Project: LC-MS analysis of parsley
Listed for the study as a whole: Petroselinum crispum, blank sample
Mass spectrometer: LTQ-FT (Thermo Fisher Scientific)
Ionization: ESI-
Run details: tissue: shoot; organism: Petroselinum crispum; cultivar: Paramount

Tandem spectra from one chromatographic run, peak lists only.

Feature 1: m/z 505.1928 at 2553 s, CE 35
459.212:999  490.197:116  487.262:80  343.343:38  313.184:38

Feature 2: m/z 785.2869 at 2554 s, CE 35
767.500:999  447.402:721  737.313:614  457.311:542  662.196:501  327.278:496  724.451:451  604.344:404  723.569:351  725.805:349  608.627:326  563.369:326  698.505:300  241.300:294  284.968:270  768.667:244  429.522:234  609.274:230

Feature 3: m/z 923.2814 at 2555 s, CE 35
905.352:999  399.359:688  761.193:325  629.403:270  747.179:228  794.526:169  787.094:124  861.293:112

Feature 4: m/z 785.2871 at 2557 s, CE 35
609.338:999  655.494:585  325.191:426  767.602:391  766.857:367  662.236:287  612.695:216  663.236:204  737.130:171  564.169:129  587.361:65  447.377:65

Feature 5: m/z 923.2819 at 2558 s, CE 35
861.503:999  563.608:632

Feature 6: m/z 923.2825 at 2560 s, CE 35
861.429:999  836.749:694  557.173:464  347.003:368  465.547:361

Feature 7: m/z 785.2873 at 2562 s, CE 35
607.283:999  768.524:488  769.297:415  611.441:408  546.288:364  610.420:280  609.444:190  465.240:173  593.138:159  667.195:150  539.158:139  496.766:137  722.950:103  532.176:92  326.081:83  566.024:66  709.207:66  758.202:66

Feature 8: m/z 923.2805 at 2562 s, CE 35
905.645:999  417.257:841  630.447:821  906.432:725  834.149:672  696.326:603  864.378:554  880.594:545  729.003:500  762.399:481  324.953:460  357.229:428  418.086:428  748.848:385  803.580:290  612.114:270  718.079:270  405.362:264

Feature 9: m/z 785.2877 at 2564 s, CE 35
769.434:999  768.441:734  611.210:710  607.440:613  359.217:538  593.163:372  449.157:303  551.182:291  727.488:263  643.599:229  641.349:197  707.431:149  417.327:149  669.184:149  597.297:118  325.376:109

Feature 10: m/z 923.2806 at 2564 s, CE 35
630.373:999  880.717:991  828.110:480  657.935:374  762.463:357  553.030:333  524.481:288  905.602:257  376.978:257  373.338:240  629.391:231  818.508:212  748.466:211  447.295:211  804.446:181  906.374:180  600.347:166

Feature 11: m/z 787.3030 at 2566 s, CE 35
768.360:999  611.390:739  769.305:543  593.148:421  607.382:245  623.613:232  738.395:218  430.375:200  563.428:187  750.382:179  751.675:179  625.559:162  449.423:161  674.664:139  564.948:130  545.354:117  667.636:116  519.402:93

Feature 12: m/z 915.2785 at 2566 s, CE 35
739.397:999  753.750:482  379.263:322  389.145:301  735.403:289  593.332:156  668.203:156

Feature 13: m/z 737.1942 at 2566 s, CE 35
574.302:999  327.130:738  339.313:684  309.092:492  719.349:432  615.178:287  575.239:234  573.630:228  573.011:174  561.348:169  645.274:166  325.114:149  499.519:149  616.098:138  324.148:134  463.359:130  677.136:119  675.190:107

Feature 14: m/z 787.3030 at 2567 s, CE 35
770.428:999  612.400:896  701.352:727  769.416:647  726.640:559  449.363:462  375.895:424  402.056:359  561.127:307  448.250:249  598.193:231  270.885:230  611.576:173

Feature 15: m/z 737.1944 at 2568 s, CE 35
574.259:999  327.218:805  719.384:672  339.289:570  616.255:387  309.198:341  324.206:334  561.413:296  688.377:253  718.421:248  575.256:212  645.383:202  453.417:195  633.369:169  639.529:146  418.116:143  560.526:130  573.123:129

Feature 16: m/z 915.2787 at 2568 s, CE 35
897.228:999  739.103:730  422.217:643  871.224:627  750.112:398  735.041:381  481.311:290  894.885:206  465.210:202  786.221:200

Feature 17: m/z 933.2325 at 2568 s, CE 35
915.597:999  831.568:796  721.261:520  418.282:409  810.356:320  754.390:317  607.372:304  771.321:226  433.449:159

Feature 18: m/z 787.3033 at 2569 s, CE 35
770.132:999  564.374:390  612.497:358  751.433:275  417.169:217  501.489:203  611.476:184  624.299:178  710.238:153  324.920:152  587.487:137  447.660:130  567.357:114  726.334:105  283.296:102  734.615:98  526.232:97  434.266:87

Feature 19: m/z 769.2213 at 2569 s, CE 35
709.404:999  708.394:311  593.552:276  739.587:208  676.503:189  449.843:173  607.239:167  733.463:167  406.672:152  724.511:139  679.790:122  574.979:110  671.235:97  683.271:97  338.889:88  727.600:83  623.259:69  632.184:69

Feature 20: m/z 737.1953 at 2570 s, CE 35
719.480:999  575.287:625  574.247:621  718.218:480  645.398:408  339.320:407  327.201:381  309.307:372  649.459:324  487.399:318  583.450:307  560.294:301  399.310:301  663.358:261  601.402:256  628.611:204  676.327:178  573.258:177

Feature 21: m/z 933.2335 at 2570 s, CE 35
915.585:999  842.770:384  771.034:294  859.719:247  899.434:233  625.408:233  803.566:201  829.253:200

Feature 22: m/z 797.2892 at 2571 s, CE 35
269.084:999  268.066:905  283.049:849  621.011:590  603.676:542  737.482:505  635.175:391  779.251:370  575.457:351  267.190:288  566.240:257  750.453:251  752.919:240  311.113:239  767.320:233  675.217:231  641.316:199  621.622:182

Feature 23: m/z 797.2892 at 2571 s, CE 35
637.280:999  755.342:493  781.395:161  780.714:99  623.262:98  595.330:94  677.515:65  737.299:63  739.368:58  712.438:55  313.210:52  721.186:51  651.205:42  577.132:38  625.894:34  774.456:31

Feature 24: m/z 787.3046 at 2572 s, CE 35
770.558:999  612.368:576  608.380:441  756.456:355  765.989:306  624.680:230  563.348:215  625.920:207  659.434:184  447.128:183  551.320:162  517.352:153  235.082:121  611.476:114  636.174:107  728.171:98  592.491:92  769.302:83

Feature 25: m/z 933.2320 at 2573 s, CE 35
625.034:999  847.218:427  779.525:382  915.331:378  613.277:338  720.122:306  551.529:292  896.958:246  753.115:180

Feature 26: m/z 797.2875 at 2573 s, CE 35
779.337:999  621.425:767  269.072:616  707.354:531  617.127:403  282.975:285  575.182:274  268.140:205  735.428:193  549.591:182  629.530:182  454.852:178  585.537:163  267.111:160  711.315:140  635.024:136  612.409:132  311.269:131

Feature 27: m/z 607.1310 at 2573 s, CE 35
269.063:999

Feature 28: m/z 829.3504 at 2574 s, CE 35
653.314:999  649.257:582  811.363:535  325.290:437  810.501:422  473.264:330  769.158:266  721.352:263  739.071:192  667.401:152  785.532:141  778.596:138  749.622:131  607.341:129  741.935:129  784.815:126  503.375:118  747.408:112

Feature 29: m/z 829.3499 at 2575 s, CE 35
325.175:999  667.414:490  653.496:487  810.702:378  811.538:347  473.304:341  649.538:244  648.711:220  785.251:212  503.251:199  299.212:147  723.319:125  739.194:114  631.478:112  296.195:95  455.284:80  721.288:77  663.107:68

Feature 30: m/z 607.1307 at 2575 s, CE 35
269.057:999

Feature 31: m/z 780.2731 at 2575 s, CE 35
762.486:999  690.380:559  649.313:498  604.557:428  642.896:294  280.159:293  320.175:196  718.396:181  600.531:178  655.292:150  486.218:148  372.139:128  761.661:122  720.245:119  751.213:113  618.316:108  704.786:105  722.711:102

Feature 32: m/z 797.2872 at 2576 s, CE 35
779.286:999  621.523:829  753.531:630  620.833:367  635.273:367  709.325:361  575.267:337  268.974:326  778.495:300  711.217:296  283.104:268  268.216:227  760.840:196  564.383:149  299.287:144  665.414:123  562.998:123  743.477:118

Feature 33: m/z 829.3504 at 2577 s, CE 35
325.234:999  811.490:417  299.114:272  649.488:256  785.340:233  653.423:175  473.377:154  667.415:115  314.235:96  709.587:82  300.225:74  666.580:63  810.397:59  503.393:57  764.997:57  605.827:53  750.558:50  652.817:50

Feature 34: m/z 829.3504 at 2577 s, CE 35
668.302:999  654.325:831  650.357:409  811.250:370  687.407:346  812.265:336  800.212:290  770.108:286  503.379:248  300.319:220  465.321:210  743.286:201  671.368:201  636.351:198  682.153:195  708.433:151  701.202:143  667.369:137

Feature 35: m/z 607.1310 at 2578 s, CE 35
269.039:999

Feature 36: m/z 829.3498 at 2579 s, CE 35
812.190:999  653.893:987  668.212:907  299.271:761  740.255:699  786.175:464  721.972:434  300.161:336  743.271:331  636.865:267  693.173:206  768.373:198  325.223:195  604.251:190  632.690:187  307.977:182  770.546:179  375.191:158

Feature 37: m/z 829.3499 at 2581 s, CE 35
812.327:999  654.347:916  786.420:811  299.159:769  653.586:412  740.443:353  302.118:344  631.408:310  284.151:279  722.343:255  300.146:251  341.294:246  800.410:243  504.062:235  406.131:207  690.773:193  713.650:171  298.076:157

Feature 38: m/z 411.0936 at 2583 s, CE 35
367.169:999  222.071:114  245.164:86  261.140:50  375.385:49  408.724:45  241.163:36  248.994:36  323.323:36  395.980:36

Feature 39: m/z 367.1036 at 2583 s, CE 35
119.082:999  163.070:88  191.143:76

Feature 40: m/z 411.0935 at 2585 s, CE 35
367.133:999  325.169:149  207.183:101  119.049:67  351.205:65  326.153:65  382.413:58  187.186:42  324.302:42  308.098:36

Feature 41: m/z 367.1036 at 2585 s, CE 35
119.029:999  163.060:94  191.068:50  117.050:42

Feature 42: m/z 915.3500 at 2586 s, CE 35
739.370:999  897.274:261  853.444:136  795.203:129  828.355:125  737.422:123  773.287:117  567.340:113  738.431:99  871.674:86  753.363:85  577.654:83  654.734:68  855.302:60  717.331:52  809.187:52  687.457:44  298.073:42

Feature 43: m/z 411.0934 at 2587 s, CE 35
367.180:999  309.066:75  230.122:60  245.097:55  382.772:52  249.296:47  306.174:43

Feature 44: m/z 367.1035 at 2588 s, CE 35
118.986:999  163.059:92  191.104:34

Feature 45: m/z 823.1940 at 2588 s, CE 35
410.868:999  367.062:699  725.403:664  805.295:443  779.353:365  489.158:193  733.225:127  761.342:109  631.462:104  790.904:88  630.381:87  547.310:77  687.291:77  744.951:71  623.217:66  735.187:59  647.130:58  787.253:56

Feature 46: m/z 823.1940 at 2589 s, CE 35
411.054:999  725.255:781  367.138:668  779.133:294  804.651:222  647.107:185  805.294:179  687.184:162  733.206:143  719.539:115  791.250:112  488.875:92  775.355:86  661.253:85  734.739:80  629.867:75  630.496:74  737.477:66

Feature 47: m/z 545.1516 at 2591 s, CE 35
527.087:999  485.242:664  417.324:440  193.075:426  337.138:393  399.153:352  235.067:319  501.228:315  174.951:248  503.375:235  269.072:201  500.410:196  499.377:191  236.169:189  483.221:129  355.143:127  217.080:121  201.140:119

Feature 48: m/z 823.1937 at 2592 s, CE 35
410.908:999  367.131:988  725.173:959  779.412:438  489.084:320  805.288:308  631.336:279  646.178:261  804.260:199  647.529:172  699.300:107  791.196:95  661.421:89  643.387:86  675.201:70  646.785:67  733.275:66  614.644:66

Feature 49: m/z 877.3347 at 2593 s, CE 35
789.028:999  747.088:688  833.108:511  859.311:322  465.102:261  790.965:260  715.247:126  832.378:125  841.454:101  367.057:94  746.082:83  790.307:78  379.147:69  411.102:63  697.502:62  701.260:60  549.405:54  833.843:52

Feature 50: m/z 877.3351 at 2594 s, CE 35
789.074:999  747.171:984  833.070:726  859.535:366  367.152:181  791.280:170  790.678:143  465.207:127  746.399:127  841.492:123  779.364:120  858.273:109  745.409:91  786.697:83  538.410:67  741.176:65  521.748:65  685.323:62

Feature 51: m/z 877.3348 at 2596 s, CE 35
789.193:999  747.087:992  833.003:744  790.891:523  858.617:338  859.509:335  701.459:278  714.767:186  833.702:184  521.335:173  713.339:154  653.389:152  417.362:151  487.299:145  567.272:111  823.157:108  465.267:103  704.033:93

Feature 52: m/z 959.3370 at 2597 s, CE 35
942.296:999  899.072:876  422.342:649  806.355:577  915.125:535  765.397:502  735.822:460  927.629:446  801.619:428  873.500:373  581.618:335  795.511:332  754.166:293  783.680:261  941.241:261  680.263:243  591.201:242  616.190:242

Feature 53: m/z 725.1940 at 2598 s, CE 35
545.165:999  563.155:157  269.082:108  431.199:57

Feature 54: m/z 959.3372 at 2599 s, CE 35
915.401:999  943.710:910  941.370:882  783.385:560  873.190:494  898.585:421  765.484:393  531.499:288  563.483:261  806.628:248  797.171:223  869.464:196  585.231:184  923.323:157  662.311:157  795.388:144  899.727:131  815.441:118

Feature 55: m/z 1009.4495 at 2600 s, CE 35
619.061:999  961.126:966  475.396:877  599.359:876  923.496:743  699.469:741  989.335:695  991.379:672  653.416:602  608.615:552  432.370:440  946.569:395  921.678:326  717.358:302  832.766:302  669.169:279  964.853:279  414.435:233

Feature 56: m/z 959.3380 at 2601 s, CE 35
941.230:999  783.271:275  789.025:178  339.823:161  797.388:149  781.063:118  939.485:115  917.560:112  528.478:108  915.571:108  613.334:97  808.105:97  563.508:86  656.499:86  585.334:86  778.921:81  812.242:76  392.769:74

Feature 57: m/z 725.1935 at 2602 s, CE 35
545.216:999  563.177:163  269.110:105  431.206:51

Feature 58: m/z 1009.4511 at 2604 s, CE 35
833.439:999  670.672:533  919.400:383  651.160:348  587.077:279  797.838:269  699.114:264  965.270:256  832.447:252  813.634:197  848.126:186  991.455:186  763.173:140  846.760:140  961.387:140  607.781:128  401.086:118  391.277:82

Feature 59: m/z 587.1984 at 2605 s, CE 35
431.171:999  413.198:580  449.237:188  173.151:108  417.302:32

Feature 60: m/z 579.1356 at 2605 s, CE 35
285.081:999  447.137:786  327.247:84  284.041:83  459.192:39  357.228:35  561.260:31
